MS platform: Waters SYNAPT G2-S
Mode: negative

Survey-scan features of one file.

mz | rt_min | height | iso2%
125.024 | 1.70 | 1.7e4 | -
227.997 | 1.70 | 1.6e4 | -
331.067 | 1.70 | 1.5e4 | -
175.024 | 1.70 | 1.3e4 | -
283.141 | 1.70 | 7.2e3 | -
549.110 | 1.70 | 6.6e3 | -
137.024 | 1.70 | 5.4e3 | -
381.013 | 1.72 | 2.0e5 | 5
204.981 | 1.72 | 2.3e4 | -
411.110 | 1.72 | 8.2e3 | -
252.087 | 1.72 | 4.4e3 | -
241.083 | 1.73 | 1.8e4 | -
288.055 | 1.73 | 1.2e4 | -
142.051 | 1.73 | 6.2e3 | -
365.136 | 1.73 | 5.0e3 | -
380.062 | 1.75 | 3.9e5 | 2
263.023 | 1.75 | 1.3e5 | 5
113.024 | 1.75 | 2.8e4 | -
477.125 | 1.75 | 2.4e4 | -
204.030 | 1.75 | 1.2e4 | -
246.992 | 1.75 | 9.7e3 | -
249.061 | 1.75 | 9.6e3 | -
188.093 | 1.75 | 8.9e3 | -
264.000 | 1.75 | 7.3e3 | -
305.082 | 1.75 | 6.5e3 | -
201.009 | 1.75 | 6.3e3 | -
343.067 | 1.75 | 5.5e3 | -
229.119 | 1.77 | 3.4e4 | -
317.051 | 1.77 | 2.2e4 | -
259.130 | 1.77 | 1.6e4 | -
220.976 | 1.77 | 1.4e4 | -
183.030 | 1.77 | 1.1e4 | -
309.110 | 1.77 | 1.1e4 | -
329.051 | 1.77 | 5.6e3 | -
139.040 | 1.77 | 4.8e3 | -
274.003 | 1.79 | 3.0e4 | -
477.089 | 1.79 | 2.2e4 | -
401.109 | 1.79 | 1.8e4 | -
220.065 | 1.79 | 1.8e4 | -
248.005 | 1.79 | 1.1e4 | -
413.109 | 1.79 | 5.4e3 | -
295.130 | 1.80 | 1.3e5 | -
365.019 | 1.80 | 1.0e5 | -
161.045 | 1.80 | 5.1e4 | -
144.066 | 1.80 | 2.3e4 | -
435.141 | 1.80 | 2.2e4 | -
188.986 | 1.80 | 1.8e4 | -
206.997 | 1.80 | 1.7e4 | -
394.135 | 1.80 | 8.1e3 | -
101.024 | 1.80 | 7.4e3 | -
367.018 | 1.80 | 6.0e3 | -
271.130 | 1.80 | 5.6e3 | -
509.102 | 1.80 | 5.1e3 | -
449.095 | 1.80 | 5.1e3 | -
337.028 | 1.80 | 4.8e3 | -
285.061 | 1.80 | 4.6e3 | -
359.062 | 1.80 | 4.5e3 | -
357.083 | 1.82 | 1.6e5 | -
218.103 | 1.82 | 1.4e5 | -
216.981 | 1.82 | 4.8e4 | -
263.077 | 1.82 | 3.0e4 | 21
214.072 | 1.82 | 1.6e4 | -
179.035 | 1.82 | 8.5e3 | -
395.066 | 1.82 | 5.2e3 | -
389.073 | 1.82 | 4.6e3 | -
232.976 | 1.84 | 8.0e4 | -
315.072 | 1.84 | 7.9e4 | -
218.997 | 1.84 | 4.2e4 | -
153.019 | 1.84 | 2.0e4 | -
165.032 | 1.84 | 9.3e3 | -
137.024 | 1.84 | 9.2e3 | -
277.002 | 1.84 | 8.0e3 | -
249.007 | 1.84 | 7.6e3 | -
355.067 | 1.84 | 7.0e3 | -
279.108 | 1.84 | 6.4e3 | -
233.012 | 1.87 | 6.4e4 | 4
303.072 | 1.87 | 3.0e4 | -
203.002 | 1.87 | 2.2e4 | -
208.064 | 1.87 | 1.2e4 | -
123.045 | 1.87 | 1.1e4 | -
128.035 | 1.87 | 9.3e3 | -
505.120 | 1.87 | 6.0e3 | -
255.992 | 1.87 | 5.3e3 | -
153.055 | 1.87 | 4.6e3 | -
305.033 | 1.87 | 4.6e3 | -
261.007 | 1.88 | 4.9e5 | 3
217.017 | 1.88 | 4.0e5 | 3
246.992 | 1.88 | 3.9e5 | -
167.035 | 1.88 | 4.8e4 | -
137.060 | 1.88 | 2.2e4 | -
308.081 | 1.88 | 2.0e4 | -
152.011 | 1.88 | 9.3e3 | -
328.067 | 1.88 | 8.5e3 | -
266.067 | 1.88 | 7.9e3 | -
181.050 | 1.88 | 7.6e3 | -
160.040 | 1.90 | 6.1e4 | -
204.030 | 1.90 | 6.1e4 | -
447.024 | 1.90 | 4.7e3 | -
230.997 | 1.92 | 1.3e6 | 3
204.981 | 1.92 | 6.5e5 | 3
